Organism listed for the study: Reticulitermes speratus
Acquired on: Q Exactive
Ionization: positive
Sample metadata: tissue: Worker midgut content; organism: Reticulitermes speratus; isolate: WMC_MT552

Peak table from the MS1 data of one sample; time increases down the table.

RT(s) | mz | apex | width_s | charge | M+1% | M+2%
155 | 464.1443 | 8.7e4 | 7 | - | - | -
155 | 359.9468 | 5.6e4 | 32 | - | - | -
155 | 445.1203 | 5.4e4 | 7 | - | - | -
155 | 334.9594 | 4.7e4 | 17 | - | - | -
155 | 378.9779 | 4.1e4 | 12 | - | - | -
155 | 817.4004 | 4.0e4 | 29 | - | - | -
155 | 303.8848 | 3.3e4 | 34 | - | - | -
155 | 433.8416 | 2.6e4 | 56 | - | - | -
155 | 341.9046 | 2.2e4 | 15 | - | - | -
156 | 350.9821 | 1.2e5 | 21 | - | - | -
156 | 223.0965 | 1.0e5 | 46 | - | - | -
156 | 304.2628 | 7.9e4 | 45 | - | - | -
156 | 533.8430 | 6.8e4 | 7 | - | - | -
156 | 401.2621 | 6.6e4 | 14 | - | - | -
156 | 522.8440 | 5.8e4 | 10 | - | - | -
156 | 272.1967 | 4.2e4 | 51 | - | - | -
156 | 322.9509 | 3.3e4 | 10 | - | - | -
156 | 303.2172 | 3.2e4 | 63 | - | - | -
156 | 232.1907 | 3.2e4 | 12 | - | - | -
156 | 232.1543 | 3.0e4 | 21 | - | - | -
156 | 544.7634 | 2.8e4 | 17 | - | - | -
156 | 244.1656 | 2.7e4 | 39 | - | - | -
156 | 367.8767 | 2.4e4 | 56 | - | - | -
159 | 302.2331 | 1.2e5 | 23 | 1 | 20 | 87
159 | 237.1849 | 1.0e5 | 103 | - | - | -
159 | 318.2275 | 7.5e4 | 49 | - | - | -
159 | 285.2062 | 6.0e4 | 54 | - | - | -
159 | 222.1700 | 5.0e4 | 51 | - | - | -
159 | 446.2912 | 4.7e4 | 51 | - | - | -
159 | 246.1700 | 4.6e4 | 48 | - | - | -
159 | 382.8380 | 3.1e4 | 21 | - | - | -
159 | 335.9720 | 2.6e4 | 37 | - | - | -
159 | 476.7756 | 2.4e4 | 18 | - | - | -
159 | 228.0555 | 2.4e4 | 115 | - | - | -
159 | 272.1857 | 2.2e4 | 18 | - | - | -
161 | 251.2005 | 4.1e4 | 28 | - | - | -
161 | 676.2982 | 3.0e4 | 26 | - | - | -
161 | 247.0864 | 2.5e4 | 44 | - | - | -
164 | 555.3536 | 3.2e4 | 21 | - | - | -
166 | 357.2357 | 5.4e4 | 15 | - | - | -
